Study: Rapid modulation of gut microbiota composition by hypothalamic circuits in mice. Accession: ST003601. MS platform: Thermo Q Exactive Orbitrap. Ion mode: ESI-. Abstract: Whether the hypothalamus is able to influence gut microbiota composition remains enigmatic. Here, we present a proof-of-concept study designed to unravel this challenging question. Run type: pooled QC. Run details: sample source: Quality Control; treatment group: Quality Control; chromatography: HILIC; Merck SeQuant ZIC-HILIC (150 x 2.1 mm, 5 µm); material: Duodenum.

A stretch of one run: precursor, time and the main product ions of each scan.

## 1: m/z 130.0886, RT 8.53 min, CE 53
[
61.9886	19
91.9895	16
118.8456	17
130.0890	100
]

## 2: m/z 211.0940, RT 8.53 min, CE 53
[
56.1777	4
61.9884	100
67.3010	4
67.5567	4
67.6227	5
68.3218	4
79.9579	6
85.4798	4
174.5684	5
176.2579	5
199.2201	5
]

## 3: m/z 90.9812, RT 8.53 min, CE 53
[
79.3842	93
82.1905	100
]

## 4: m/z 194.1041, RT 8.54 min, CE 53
[
59.8192	62
64.1478	70
74.6887	76
83.6879	58
86.5909	71
91.9929	100
100.1024	72
]

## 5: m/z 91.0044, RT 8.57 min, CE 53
[
54.9600	100
55.8194	81
63.1152	97
66.2480	93
66.5234	100
]

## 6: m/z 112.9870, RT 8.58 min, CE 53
[
68.9958	100
112.9873	3
]

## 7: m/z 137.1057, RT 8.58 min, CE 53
[
56.5054	31
91.9929	50
114.1665	33
137.1062	100
]

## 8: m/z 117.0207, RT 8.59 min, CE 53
[
53.4681	82
57.1780	100
63.9899	90
70.3066	99
80.3132	91
]

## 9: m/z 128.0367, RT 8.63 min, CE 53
[
64.3865	10
65.5208	8
67.7129	8
71.3777	8
74.7404	10
79.3009	9
89.8081	8
91.6868	8
97.0915	8
108.8866	11
128.0368	100
]

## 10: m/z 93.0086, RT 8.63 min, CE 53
[
65.0147	67
65.9988	47
93.0103	100
]

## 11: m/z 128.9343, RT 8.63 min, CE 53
[
61.9944	13
76.0230	12
84.9081	14
84.9437	100
91.9912	31
]

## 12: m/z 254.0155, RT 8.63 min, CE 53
[
61.9883	100
91.9913	6
109.6542	4
124.5484	3
194.5936	4
]

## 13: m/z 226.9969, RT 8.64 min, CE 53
[
54.7996	29
57.3349	30
57.3406	32
62.8009	32
74.2559	32
78.3904	38
87.6079	34
91.9915	100
112.9894	83
]

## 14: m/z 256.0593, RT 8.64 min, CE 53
[
55.0049	48
58.9939	41
61.9083	42
91.9922	100
202.1030	53
]

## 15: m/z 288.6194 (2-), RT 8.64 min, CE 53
[
51.1863	17
56.5514	14
74.5066	15
79.9576	64
80.9656	100
91.9894	54
91.9946	16
98.1022	19
99.5974	14
100.1294	19
121.5815	16
162.0560	18
180.4689	18
252.4678	19
494.1077	19
496.2734	68
]

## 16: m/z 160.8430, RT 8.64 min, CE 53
[
78.4866	26
85.2620	25
89.1664	25
98.2784	26
103.5792	25
160.8436	100
]

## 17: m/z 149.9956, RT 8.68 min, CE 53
[
90.9682	60
103.0285	56
106.0060	65
138.9979	67
149.9956	100
]

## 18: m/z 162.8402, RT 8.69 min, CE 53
[
58.1769	6
71.5201	6
72.0270	7
74.4532	6
84.2434	5
91.9923	9
104.5744	6
108.7610	6
150.7151	6
162.8405	100
]

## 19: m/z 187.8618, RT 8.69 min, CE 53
[
56.8930	5
61.9883	100
141.8697	66
159.8803	38
174.1783	5
184.8194	5
]

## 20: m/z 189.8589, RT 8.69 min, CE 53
[
55.9213	7
61.9884	100
143.8665	63
161.8773	30
]

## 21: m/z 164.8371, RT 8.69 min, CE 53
[
91.9928	22
107.0273	17
120.8840	16
161.8143	16
164.8372	100
]

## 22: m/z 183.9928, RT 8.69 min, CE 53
[
50.9590	9
68.9959	100
69.9993	43
79.0795	10
112.9878	15
113.9896	19
120.9966	11
124.8405	10
176.9650	12
]

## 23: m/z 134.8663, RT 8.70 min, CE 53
[
65.0147	21
69.0431	8
89.0250	14
91.9922	18
92.0263	37
134.8669	100
]

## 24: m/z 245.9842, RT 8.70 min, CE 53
[
55.3375	7
61.9884	100
65.2180	8
83.5249	8
91.9907	18
99.3238	7
100.3933	8
126.5623	7
132.1924	9
174.7475	8
205.6033	8
]

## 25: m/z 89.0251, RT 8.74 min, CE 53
[
67.4218	3
69.1107	3
71.0142	3
71.0620	3
89.0252	100
]

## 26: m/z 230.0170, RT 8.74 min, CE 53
[
61.9883	80
68.9959	50
69.0094	27
69.9994	19
77.9465	4
91.9913	26
96.0216	16
97.0056	7
99.0492	3
106.9774	4
112.9873	7
113.9908	6
124.0168	33
143.0607	5
167.0223	100
]

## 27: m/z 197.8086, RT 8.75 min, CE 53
[
54.9311	17
91.9911	34
102.0989	26
160.8436	57
162.8409	100
167.9153	22
184.1965	18
196.2442	23
197.8092	51
]

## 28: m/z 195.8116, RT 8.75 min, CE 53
[
51.0569	11
60.0572	12
68.0137	12
91.9925	79
121.1224	14
160.8433	100
195.8132	36
]

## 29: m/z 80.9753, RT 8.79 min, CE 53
[
51.2871	90
59.7048	100
70.4234	98
]

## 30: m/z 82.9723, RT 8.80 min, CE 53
[
51.6847	82
67.5031	84
69.4746	100
79.1952	88
]

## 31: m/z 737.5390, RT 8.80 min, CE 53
[
78.9595	100
168.0446	3
687.5475	3
737.5445	2
]

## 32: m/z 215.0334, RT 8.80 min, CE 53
[
59.9105	60
72.4562	70
158.2883	100
]

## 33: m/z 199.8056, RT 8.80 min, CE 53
[
91.9912	25
98.1104	11
101.1083	13
162.8407	90
164.8373	100
199.8060	28
]

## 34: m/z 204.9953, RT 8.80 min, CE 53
[
91.9901	15
100.1306	10
108.0554	11
124.0164	23
167.0223	100
]

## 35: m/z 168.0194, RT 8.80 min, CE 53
[
53.9077	18
69.0096	63
70.0129	23
91.9893	27
96.0211	19
97.0247	29
124.0166	38
125.0203	100
]

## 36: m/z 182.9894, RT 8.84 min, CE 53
[
68.9958	100
112.9871	23
]

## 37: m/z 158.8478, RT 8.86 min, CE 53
[
86.0062	14
91.9899	39
114.9492	13
132.0197	18
158.8478	100
]

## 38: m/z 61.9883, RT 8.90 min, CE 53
[
61.9883	100
]

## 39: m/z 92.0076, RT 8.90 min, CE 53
[
51.8283	81
60.7327	97
70.4087	94
88.4746	100
]

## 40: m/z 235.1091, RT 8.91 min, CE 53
[
71.0431	14
87.0570	100
91.9910	34
235.1094	56
]

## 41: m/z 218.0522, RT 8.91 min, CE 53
[
50.9861	69
51.9327	58
86.9966	75
91.0984	83
91.9897	100
]

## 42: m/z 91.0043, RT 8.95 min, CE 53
[
50.2287	90
55.0765	80
57.8064	84
82.6327	84
86.1684	100
86.7109	99
]

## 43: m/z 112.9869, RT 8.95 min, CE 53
[
68.9958	100
91.9921	5
112.9872	2
]

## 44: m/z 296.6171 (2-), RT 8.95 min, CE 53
[
79.9577	68
80.9656	6
91.9923	3
95.9532	2
96.9611	100
106.9822	7
124.0089	3
296.6175	11
496.2744	16
]

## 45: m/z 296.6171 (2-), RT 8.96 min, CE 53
[
79.9578	75
80.9657	6
95.9531	3
96.9611	100
106.9821	5
124.0090	3
296.6177	8
496.2743	11
497.2773	5
]

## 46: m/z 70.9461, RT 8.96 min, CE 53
[
54.2436	100
]

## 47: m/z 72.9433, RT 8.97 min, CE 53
[
56.4260	92
63.8983	100
66.5647	82
]

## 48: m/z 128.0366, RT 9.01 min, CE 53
[
59.6908	7
63.5545	7
87.9515	9
93.1780	10
93.7670	8
113.0328	8
116.4861	11
118.4341	9
128.0368	100
]

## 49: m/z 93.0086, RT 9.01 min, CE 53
[
65.0147	87
85.1068	48
93.0104	100
]

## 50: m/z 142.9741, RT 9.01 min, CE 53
[
52.6516	13
91.9910	100
96.8020	16
106.6365	17
112.0063	18
113.5157	17
]

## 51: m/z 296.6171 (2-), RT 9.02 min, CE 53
[
79.9578	75
80.9574	2
80.9656	6
81.9537	12
95.9533	3
96.9611	100
98.9569	15
98.9649	2
106.9823	5
124.0088	4
496.2741	4
497.2782	10
498.2748	5
]

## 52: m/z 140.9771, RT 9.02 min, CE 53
[
51.5249	56
70.9463	100
79.5201	60
83.1336	68
119.3306	60
125.2305	67
127.4138	61
]

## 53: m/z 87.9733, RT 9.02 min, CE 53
[
58.9748	100
82.8447	96
]

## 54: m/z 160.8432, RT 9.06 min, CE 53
[
56.2266	1
65.0283	1
69.3307	1
91.9886	1
112.7708	1
119.7522	1
160.8435	100
]

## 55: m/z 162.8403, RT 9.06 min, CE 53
[
53.0382	1
91.9920	5
156.1387	1
162.8405	100
]

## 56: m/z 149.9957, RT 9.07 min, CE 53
[
81.9441	22
84.0596	22
91.9921	100
149.9957	41
]

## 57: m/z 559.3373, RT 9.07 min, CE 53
[
58.9668	9
78.9593	100
91.9880	13
91.9931	15
171.2183	10
192.9792	11
283.2644	35
284.2689	30
311.3696	11
338.9030	12
385.1012	11
455.8576	12
509.3464	22
554.8765	12
559.3339	25
]

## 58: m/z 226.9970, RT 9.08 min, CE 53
[
61.9498	50
65.0821	45
65.8849	44
87.8912	50
91.9923	100
112.9893	72
218.9248	57
]

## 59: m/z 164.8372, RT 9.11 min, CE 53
[
99.0575	9
105.0977	9
121.1202	8
138.0717	9
164.8374	100
]

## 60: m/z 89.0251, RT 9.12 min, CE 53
[
55.9137	3
74.5859	3
89.0252	100
]

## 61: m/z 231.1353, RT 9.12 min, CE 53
[
68.9957	29
73.0411	24
91.9922	53
99.9181	11
130.0886	100
143.1205	36
187.1097	56
191.8976	11
231.1357	33
]

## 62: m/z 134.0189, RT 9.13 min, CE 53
[
66.0377	22
72.0175	58
87.9248	22
91.9890	100
116.0088	75
]

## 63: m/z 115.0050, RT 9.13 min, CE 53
[
58.8339	41
66.2071	54
76.8578	47
82.4002	48
86.6787	56
91.9898	100
104.8547	54
]

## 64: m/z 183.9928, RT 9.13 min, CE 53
[
51.9534	10
68.9958	100
69.9993	35
91.9891	16
112.9870	18
113.9904	20
125.8539	14
]

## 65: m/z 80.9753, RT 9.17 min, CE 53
[
50.2189	82
59.2549	100
78.5215	90
]

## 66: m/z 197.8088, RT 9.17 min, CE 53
[
60.0728	12
71.0666	12
91.9924	16
95.0397	11
122.9488	11
150.0598	11
160.8435	37
162.8404	100
197.8103	62
]

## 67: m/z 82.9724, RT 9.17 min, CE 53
[
51.1857	100
56.7934	90
]

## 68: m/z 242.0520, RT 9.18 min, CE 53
[
61.9884	100
]

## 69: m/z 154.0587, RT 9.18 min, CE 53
[
56.7665	69
63.1204	62
63.7899	65
65.6047	69
70.4800	100
92.0342	69
105.0514	88
118.6644	84
]

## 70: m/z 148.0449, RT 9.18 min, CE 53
[
50.9203	43
91.9888	100
91.9939	62
138.0068	55
]

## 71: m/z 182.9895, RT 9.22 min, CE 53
[
68.9959	100
112.9871	25
]

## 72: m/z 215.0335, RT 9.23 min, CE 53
[
56.7164	29
69.4266	30
71.9206	33
91.9896	35
215.0336	100
]

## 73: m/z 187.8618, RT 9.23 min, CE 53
[
57.9066	2
61.9884	100
91.9924	4
99.9269	5
141.8696	56
148.1259	3
159.8800	42
187.8628	6
]

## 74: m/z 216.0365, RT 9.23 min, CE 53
[
50.6917	75
67.6575	75
77.3756	81
80.2470	69
85.3393	90
85.6713	75
91.9929	100
124.0335	83
127.4776	76
206.4079	99
209.4161	89
]
